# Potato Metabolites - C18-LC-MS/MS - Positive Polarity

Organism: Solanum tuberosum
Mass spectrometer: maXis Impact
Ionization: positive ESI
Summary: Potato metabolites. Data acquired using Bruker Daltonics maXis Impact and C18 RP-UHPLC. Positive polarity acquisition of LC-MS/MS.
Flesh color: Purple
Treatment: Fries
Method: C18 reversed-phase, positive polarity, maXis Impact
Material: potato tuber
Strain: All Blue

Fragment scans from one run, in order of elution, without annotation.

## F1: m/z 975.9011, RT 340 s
+++ (above 33% of base peak): m/z 115.0865, 120.0800, 130.0638, 141.0657, 159.0798, 183.1483, 187.0714, 975.8894
++ (8-33%): m/z 127.0846, 131.0686, 132.0794, 136.0753, 147.0427, 155.0786, 175.1063, 185.0875, 188.0688, 213.0854, 233.1305, 234.1277, 235.1421, 261.1265, 280.1611, 284.1215, 293.0941, 318.1434, 331.0837, 435.2220, 492.2423, 929.1274, 929.3938, 929.6379, 929.8815, 932.1343, 950.1410, 957.1411

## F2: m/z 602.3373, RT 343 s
+++ (above 33% of base peak): m/z 183.1729, 243.1948
++ (8-33%): m/z 84.0834, 99.0463, 109.0299, 123.1158, 145.0465, 146.0517, 163.8300, 165.1254, 165.1624, 166.1709, 184.1769, 189.1611, 207.1745, 223.1672, 225.1845, 313.0840
+ (below 8%): m/z 91.0579, 93.0745, 95.0869, 97.0263, 102.0697, 109.1002, 117.0675, 122.0614, 137.0746, 140.0801, 147.0431, 150.0606, 151.1133, 163.1494, 251.1302, 358.6516, 394.1592, 568.0853

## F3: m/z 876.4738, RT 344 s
+++ (above 33% of base peak): m/z 876.4727
+ (below 8%): m/z 83.0618, 84.0819, 86.0272, 97.0310, 107.0849, 109.0225, 120.0782, 129.1029, 136.0745, 145.0586, 147.0378, 147.0724, 159.0889, 163.0561, 169.1353, 185.0898, 186.1209, 211.1465, 213.0802, 226.1532, 226.1756, 230.1137, 231.1228, 233.1323, 295.1071, 317.0730, 317.1376, 325.1055, 384.1260, 437.3179, 439.1328, 444.2376, 822.0286, 845.8110, 870.7480

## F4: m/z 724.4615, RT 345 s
+++ (above 33% of base peak): m/z 724.4613
+ (below 8%): m/z 169.0656, 622.0316, 722.4501

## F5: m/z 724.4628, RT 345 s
+++ (above 33% of base peak): m/z 724.4617
+ (below 8%): m/z 98.0975, 104.0721, 119.0812, 129.1031, 145.0338, 145.0541, 147.0413, 149.0806, 159.1247, 177.0552, 178.0710, 193.1154, 199.1678, 200.1447, 200.1725, 217.0767, 226.1630, 263.1381, 264.1418, 327.0167, 327.1434, 343.1579, 367.2314, 470.2273, 483.2014, 622.0237, 644.0232, 710.4062, 717.1101, 722.4514

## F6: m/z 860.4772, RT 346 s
+++ (above 33% of base peak): m/z 860.4750
+ (below 8%): m/z 86.0945, 101.0658, 130.0635, 147.0405, 147.0892, 159.0940, 186.1228, 221.1072, 232.1164, 238.1226, 262.1316, 280.2031, 299.2020, 301.2155, 309.6771, 324.6621, 339.0999, 365.1017, 431.3384, 435.1566, 501.6103, 510.1437, 516.2059, 623.2724, 627.2151, 628.7697, 697.3041, 700.6093, 788.7320, 791.3979, 828.4030, 848.6643, 857.4503, 858.4266

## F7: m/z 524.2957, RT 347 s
+++ (above 33% of base peak): m/z 398.3415
++ (8-33%): m/z 399.3438
+ (below 8%): m/z 83.0550, 85.0287, 97.0290, 98.0964, 109.0266, 127.0385, 129.0551, 145.0477, 147.0641, 255.0823, 396.3193, 397.3410, 400.3479, 453.7335

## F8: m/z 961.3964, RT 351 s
+++ (above 33% of base peak): m/z 159.0853, 183.1532, 317.0648, 868.5031, 869.5112, 961.3906
++ (8-33%): m/z 96.0427, 99.0591, 101.1240, 110.0728, 117.0527, 120.0817, 121.0992, 123.1140, 129.0525, 136.0751, 141.0630, 145.0528, 160.0934, 177.0547, 183.2103, 187.0703, 272.2462, 293.1078, 325.1093, 364.3039, 398.2206, 398.3335, 479.1154, 560.3908, 870.5151, 871.4993, 892.6435, 916.1124, 957.5521, 959.5093

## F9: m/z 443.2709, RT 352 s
+++ (above 33% of base peak): m/z 398.3422
++ (8-33%): m/z 399.3448
+ (below 8%): m/z 85.0291, 97.0286, 98.0966, 129.0542, 147.0648, 400.3478

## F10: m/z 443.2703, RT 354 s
+++ (above 33% of base peak): m/z 398.3411, 399.3432
++ (8-33%): m/z 400.3486
+ (below 8%): m/z 85.0278, 98.0980, 111.0444, 127.0394, 129.0549, 145.0491, 147.0672, 396.3242, 398.4318, 399.4376, 401.3580

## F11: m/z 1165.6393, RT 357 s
+++ (above 33% of base peak): m/z 852.5062, 853.5120
++ (8-33%): m/z 854.5130
+ (below 8%): m/z 163.0601, 167.0397, 196.0606, 207.1756, 299.1991, 309.1351, 325.1101, 452.2800, 566.1490, 834.6243, 837.7233, 840.1087, 850.5308, 851.4879, 852.7381, 853.0252, 853.4130, 853.6445, 854.6707, 855.5153, 856.5349, 857.5444, 858.3334, 859.7701, 869.5064, 946.0444, 1005.6228, 1035.4191, 1080.7952

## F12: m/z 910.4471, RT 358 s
+++ (above 33% of base peak): m/z 145.0495, 163.0600, 227.1998, 325.1128
++ (8-33%): m/z 85.0290, 127.0389, 146.0529, 164.0634, 209.1898, 228.2049, 245.2100, 289.0911, 326.1172
+ (below 8%): m/z 91.0390, 97.0288, 109.0278, 115.0364, 128.0428, 143.1093, 171.1375, 179.0196, 181.0726, 191.1789, 200.1189, 210.1939, 229.2027, 247.0842, 271.0894, 290.0954, 307.1017, 327.1213, 328.1301, 371.2433, 407.2634, 487.1636, 488.1695

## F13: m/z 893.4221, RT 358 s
+++ (above 33% of base peak): m/z 145.0491, 163.0593, 227.2001, 325.1136
++ (8-33%): m/z 85.0287, 127.0388, 146.0519, 191.1801, 209.1899, 228.2038, 289.0915, 326.1171
+ (below 8%): m/z 86.1047, 91.0401, 97.0276, 109.0287, 115.0368, 128.0464, 147.0570, 153.1281, 157.1186, 164.0627, 171.1402, 172.1362, 182.0819, 185.1502, 192.1827, 210.1905, 245.2082, 253.0672, 271.0776, 290.0895, 307.1073, 852.5139, 853.5096, 869.5058

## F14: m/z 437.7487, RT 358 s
+++ (above 33% of base peak): m/z 398.3406, 399.3452
++ (8-33%): m/z 85.0268, 98.0936, 129.0549, 400.3520
+ (below 8%): m/z 81.0732, 83.0491, 83.0636, 85.0526, 87.0483, 93.0718, 97.0298, 98.9343, 99.0494, 99.1124, 110.0318, 111.0419, 113.0241, 126.1363, 129.1073, 130.0534, 145.0299, 147.0662, 171.0688, 177.0537, 183.1805, 193.0840, 239.0944, 275.1260, 380.3456, 382.3029, 384.1573, 396.9077, 400.4411, 437.7506

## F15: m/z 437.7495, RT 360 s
+++ (above 33% of base peak): m/z 398.3412
++ (8-33%): m/z 98.0948, 111.0425, 129.0517, 183.1729, 189.1665, 399.3477, 400.3563, 401.3609
+ (below 8%): m/z 75.0433, 85.0287, 93.0343, 96.0795, 107.0489, 119.0843, 120.0597, 123.1161, 125.0252, 126.1327, 132.0696, 153.0569, 165.1648, 171.0673, 175.0724, 190.1675, 207.1703, 240.1306, 275.1070, 380.3357, 396.2704, 398.8451, 400.1429, 437.7445

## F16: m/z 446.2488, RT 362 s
+++ (above 33% of base peak): m/z 398.3423, 399.3452
++ (8-33%): m/z 147.0672, 400.3547, 446.2514
+ (below 8%): m/z 85.0293, 86.0339, 93.0669, 97.0265, 98.0910, 111.0438, 112.0853, 113.9582, 123.1138, 130.0584, 156.0925, 162.0939, 170.0936, 181.0579, 223.0767, 227.1270, 231.1149, 251.0677, 269.0835, 280.0002, 334.9496, 366.3138, 380.3437, 381.3311, 399.1570, 401.3590, 430.7688

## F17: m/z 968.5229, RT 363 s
+++ (above 33% of base peak): m/z 968.5203
++ (8-33%): m/z 145.0495
+ (below 8%): m/z 87.0538, 120.0849, 123.1195, 129.0559, 147.0627, 163.0619, 180.1039, 197.1427, 204.0818, 211.0196, 227.1938, 230.1296, 257.1208, 265.1826, 301.2263, 302.2102, 317.0623, 319.0631, 325.1077, 390.7047, 411.2627, 706.0881, 726.9944, 753.9219, 771.2061, 818.3896, 868.4868, 868.5270, 869.4934, 925.7214, 963.5481, 964.5468, 965.5493, 966.5342

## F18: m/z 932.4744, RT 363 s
+++ (above 33% of base peak): m/z 317.0633, 932.4752
++ (8-33%): m/z 119.0573, 147.0410, 318.0686, 479.1163, 771.2159
+ (below 8%): m/z 91.0522, 95.0900, 121.0814, 141.0608, 145.1016, 169.1561, 184.1586, 217.1266, 275.1272, 293.0984, 346.7289, 355.1807, 365.0209, 467.5621, 470.1367, 526.1832, 614.3578, 706.4443, 706.5320, 754.3969, 772.2081, 827.4817, 844.4871, 853.5151, 854.5263, 864.8553, 887.3665, 892.4956, 922.5722

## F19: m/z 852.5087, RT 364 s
+++ (above 33% of base peak): m/z 852.5074
++ (8-33%): m/z 850.4944
+ (below 8%): m/z 163.0624, 315.2006

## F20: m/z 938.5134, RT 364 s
+++ (above 33% of base peak): m/z 938.5079
++ (8-33%): m/z 894.5153, 936.5043
+ (below 8%): m/z 116.0929, 127.0342, 129.0568, 131.0729, 147.0459, 182.0869, 189.0771, 207.0926, 230.1118, 249.0676, 293.0946, 300.1400, 317.0625, 318.0653, 344.2013, 380.3315, 381.3333, 398.3530, 426.3417, 427.2272, 463.1043, 557.1958, 655.3406, 868.4989, 876.8967, 895.5153, 895.5288, 896.5117, 897.5109, 926.7873, 930.9869, 934.7158, 935.5521

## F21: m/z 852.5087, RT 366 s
+++ (above 33% of base peak): m/z 852.5089
++ (8-33%): m/z 850.4974
+ (below 8%): m/z 101.0679, 129.1022, 188.1440, 199.1054, 217.1399, 418.1727, 456.1325, 817.8108

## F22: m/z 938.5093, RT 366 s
+++ (above 33% of base peak): m/z 938.5093
++ (8-33%): m/z 894.5183
+ (below 8%): m/z 129.0532, 147.0637, 189.0770, 190.0765, 317.0634, 380.3292, 381.3337, 398.3379, 734.4520, 735.4504, 834.5004, 895.5185, 896.5264, 897.5258, 935.5439, 936.5538

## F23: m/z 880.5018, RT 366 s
+++ (above 33% of base peak): m/z 880.5038
+ (below 8%): m/z 84.0799, 85.0306, 85.0655, 116.0678, 127.0492, 129.0994, 134.0537, 136.0712, 145.0573, 153.1259, 160.0073, 198.0822, 211.1403, 214.0927, 229.1181, 231.1212, 246.1407, 285.0975, 311.2074, 329.2186, 334.1681, 429.2983, 470.2625, 478.2994, 557.9568, 569.3334, 608.3378, 614.2912, 823.1931, 831.9160, 867.7227, 867.8181, 871.6238, 872.6898, 878.4788

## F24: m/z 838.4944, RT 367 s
+++ (above 33% of base peak): m/z 838.4924
+ (below 8%): m/z 81.0357, 86.0974, 98.0917, 109.0953, 119.0814, 120.0751, 121.0641, 134.1010, 145.0464, 147.0455, 158.1139, 164.0695, 165.0654, 183.1577, 201.1264, 269.1023, 288.1135, 291.1801, 301.2148, 311.2190, 323.1202, 384.1265, 467.3478, 506.2799, 524.1944, 533.6539, 616.6934, 646.4433, 653.6369, 734.0409, 789.8502, 798.3782, 816.4579, 830.3911, 834.5216

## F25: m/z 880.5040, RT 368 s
+++ (above 33% of base peak): m/z 880.5021
+ (below 8%): m/z 110.0987, 116.0710, 129.0593, 130.1041, 143.1207, 145.0338, 147.0750, 167.1426, 171.1301, 183.0918, 192.1057, 213.1636, 286.1156, 298.1476, 299.1317, 317.0686, 340.1923, 346.1409, 354.1227, 459.8045, 475.2515, 525.1417, 584.3136, 654.3183, 683.6046, 711.3743, 723.4346, 724.3387, 778.6579, 780.8622, 784.1605, 791.4604, 825.0709, 863.4595, 878.4780

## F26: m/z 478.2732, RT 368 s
+++ (above 33% of base peak): m/z 398.3371
++ (8-33%): m/z 91.0504, 94.0691, 98.1015, 109.0372, 110.0131, 111.0416, 119.0792, 120.0790, 124.9919, 129.0554, 129.1022, 132.9624, 136.0826, 140.1485, 147.0557, 150.0608, 156.0679, 157.1154, 173.1278, 180.1095, 194.0784, 195.1547, 215.0555, 218.0677, 233.1722, 261.0291, 261.1510, 280.2634, 309.2228, 328.1291, 358.9949, 359.1597, 399.3501, 400.3794, 445.7078

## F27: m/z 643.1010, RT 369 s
+++ (above 33% of base peak): m/z 84.0818, 129.1018, 136.0744, 193.0972, 217.1320, 218.1479, 245.1286, 247.1411, 344.1971, 491.2682
++ (8-33%): m/z 86.0946, 120.0794, 128.1101, 191.0819, 194.1006, 201.1290, 219.1498, 221.0918, 226.1216, 233.1657, 235.1053, 237.1340, 240.1309, 244.1307, 301.2150, 345.2014, 394.2196, 463.2645, 474.2426, 478.2979, 479.2880, 505.2794, 559.3265, 577.3645, 604.3438, 607.8818

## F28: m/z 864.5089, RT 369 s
+++ (above 33% of base peak): m/z 864.5086
++ (8-33%): m/z 86.0974, 116.0696
+ (below 8%): m/z 121.0641, 129.1052, 136.0766, 141.0634, 159.0981, 167.0707, 187.1450, 197.1347, 199.1359, 216.1069, 239.1475, 271.1335, 279.1528, 297.1903, 309.0901, 312.1845, 335.1502, 338.1674, 358.2578, 585.6508, 641.0253, 690.9056, 715.4190, 786.0718, 796.5312, 857.9880, 858.1978, 862.9224

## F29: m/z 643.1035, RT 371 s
+++ (above 33% of base peak): m/z 120.0799, 129.1021, 136.0752, 193.0954, 217.1348, 218.1484, 219.1495, 245.1259, 344.1981
++ (8-33%): m/z 84.0808, 86.1010, 113.0702, 163.0898, 201.1226, 212.1379, 230.0813, 233.1647, 237.1352, 240.1336, 246.1327, 247.1456, 254.1629, 331.2352, 345.2015, 355.1615, 376.1984, 391.1878, 411.7492, 463.2702, 474.2505, 478.3012, 491.2634, 492.2627, 550.3434, 577.3679, 634.3408

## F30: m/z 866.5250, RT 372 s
+++ (above 33% of base peak): m/z 866.5262
++ (8-33%): m/z 116.0702, 864.5078
+ (below 8%): m/z 91.0562, 112.0749, 117.0795, 120.0774, 136.0772, 137.0746, 147.0472, 187.1436, 211.1850, 214.1131, 215.1381, 217.1331, 223.1086, 226.1365, 228.1683, 253.2025, 263.1513, 269.1332, 272.1597, 331.1564, 370.2904, 373.1234, 396.4013, 408.1899, 600.3069, 819.7567, 835.3894, 857.5804, 863.5767, 864.1616, 864.3949

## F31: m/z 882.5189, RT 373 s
+++ (above 33% of base peak): m/z 882.5198
++ (8-33%): m/z 86.0987, 136.0772, 880.4963
+ (below 8%): m/z 81.0321, 85.0324, 91.0352, 105.0707, 107.0831, 116.0686, 119.0509, 120.0782, 142.0901, 142.1138, 143.1147, 147.0749, 157.0505, 159.0884, 187.1477, 203.0834, 217.1366, 245.1320, 247.1602, 264.1413, 273.1704, 440.3005, 532.3408, 702.3688, 778.7703, 828.4393, 829.9896, 851.1478, 865.4199, 866.4793, 868.0668, 878.5272

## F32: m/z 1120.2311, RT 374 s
+++ (above 33% of base peak): m/z 116.0709, 187.1405
++ (8-33%): m/z 84.0853, 98.0384, 113.0678, 136.0789, 163.0599, 185.0926, 217.1365, 229.1535, 245.1298, 263.1329, 753.3621, 915.1353, 1029.0502, 1073.3365, 1077.9429, 1078.4558, 1079.7015, 1079.9362, 1094.5203, 1094.7123, 1099.4303, 1099.5031, 1105.7649, 1106.2269, 1106.5116, 1106.7195, 1106.9855, 1107.4430, 1107.9578, 1111.8522, 1115.5057, 1115.6084, 1116.4550, 1120.2316

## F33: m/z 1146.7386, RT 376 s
+++ (above 33% of base peak): m/z 116.0710, 136.0735
++ (8-33%): m/z 127.0401, 142.1212, 143.1196, 185.0977, 187.1440, 217.1322, 263.1397, 360.1916, 447.2182, 1076.2620, 1083.2073, 1083.9990, 1098.4794, 1101.7053, 1104.7161, 1107.4948, 1109.2177, 1111.9655, 1112.2151, 1114.2324, 1116.7349, 1116.9749, 1117.0410, 1125.5048, 1128.4666, 1128.7103, 1133.4999, 1137.2429, 1137.4580, 1137.7244, 1142.4779, 1142.5259, 1142.7426, 1146.7532

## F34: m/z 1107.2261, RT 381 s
+++ (above 33% of base peak): m/z 116.0705, 136.0746, 143.1171, 187.1416
++ (8-33%): m/z 86.0981, 120.0770, 129.1044, 137.0771, 169.1348, 177.1035, 182.0807, 217.1305, 218.1370, 245.1290, 263.1350, 909.4745, 1030.2566, 1045.7401, 1049.6188, 1063.4268, 1064.4540, 1080.9596, 1084.6792, 1085.0231, 1085.2435, 1085.7389, 1092.2365, 1092.4548, 1092.7009, 1092.9630, 1093.0690, 1096.6881, 1096.9529, 1097.2354, 1101.6963, 1105.7260

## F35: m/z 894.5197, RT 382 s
+++ (above 33% of base peak): m/z 894.5172
+ (below 8%): m/z 84.0415, 86.0983, 87.0074, 97.0290, 99.0114, 103.0565, 115.0902, 116.0714, 118.0830, 120.0804, 127.0364, 129.1088, 136.0758, 142.1255, 148.0539, 151.0512, 163.0598, 166.0890, 187.1432, 213.1102, 226.1570, 256.1621, 301.1547, 391.2592, 439.1272, 639.8519, 664.8318, 722.3484, 807.4596, 808.2621, 822.4904, 845.7763, 852.7314, 888.5399, 892.6044

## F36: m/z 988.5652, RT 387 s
+++ (above 33% of base peak): m/z 988.5586
++ (8-33%): m/z 84.0798, 86.0936, 120.0829, 121.0969, 129.1090, 145.0461, 150.1363, 163.0568, 187.1471, 212.1015, 257.1053, 302.1277, 303.2434, 326.1265, 332.1247, 339.0673, 442.1593, 948.5728, 950.1065, 980.4691, 985.5225, 986.5283
+ (below 8%): m/z 109.0995, 127.0343, 130.0460, 143.1111, 159.1206, 191.1863, 206.1181, 231.0852, 247.1291, 429.3507, 473.1298, 548.5701, 980.6037

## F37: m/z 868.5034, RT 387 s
+++ (above 33% of base peak): m/z 868.5039
++ (8-33%): m/z 109.1057, 116.0695, 120.0780, 130.0642, 136.0770, 141.1413, 147.0388, 187.1496, 188.1549, 215.1509, 217.1298, 218.1513, 265.1441, 290.0947, 337.1077, 373.2346, 465.6729, 540.1917, 593.3506, 614.3009, 644.7559, 831.9273, 839.7703, 864.6168
+ (below 8%): m/z 180.0402, 233.1053, 256.0892, 277.1706, 292.6912, 339.1369, 757.4266, 825.4136, 845.3495

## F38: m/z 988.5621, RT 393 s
+++ (above 33% of base peak): m/z 988.5555
++ (8-33%): m/z 125.1008, 143.1182, 145.0502, 155.0856, 163.0583, 190.0825, 252.0765, 325.1162, 342.1532, 721.4031, 832.9707, 953.4775, 966.9648, 980.3600
+ (below 8%): m/z 88.0380, 116.0735, 120.0793, 136.0802, 190.1071, 195.0656, 216.1193, 237.1189, 299.1899, 299.2415, 327.1472, 338.1414, 344.2012, 432.0863, 497.0253, 533.9383, 729.1730, 782.4848, 985.2471, 986.2459, 986.5402

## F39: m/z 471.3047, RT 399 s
+++ (above 33% of base peak): m/z 102.0915
++ (8-33%): m/z 73.0670, 81.0714, 84.0812, 91.0504, 103.0943, 104.0582, 111.0437, 122.0989, 123.1156, 124.1309, 126.1081, 128.1062, 129.1112, 161.0779, 162.0864, 164.0756, 170.1430, 175.1224, 188.1494, 247.1134, 267.1389, 268.1719, 284.9764, 291.0707, 295.1421, 333.8299, 336.1372, 373.2768, 425.2992, 440.7888, 441.3442, 471.3074
+ (below 8%): m/z 199.1077, 237.0042, 334.8079

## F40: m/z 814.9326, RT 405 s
+++ (above 33% of base peak): m/z 120.0794, 183.1112, 185.1648, 213.1608, 229.1186, 244.0921, 258.1098, 276.1330, 326.1712, 357.1765, 358.1374, 358.1606, 375.1845, 425.2345, 522.2559, 570.2870
++ (8-33%): m/z 118.0850, 165.1027, 230.1183, 233.1641, 241.0824, 247.1308, 259.1118, 261.1559, 327.2010, 328.1961, 389.2178, 405.1715, 406.1799, 506.2269, 525.2619, 538.3294, 553.2585, 635.3278, 652.3610, 780.4153
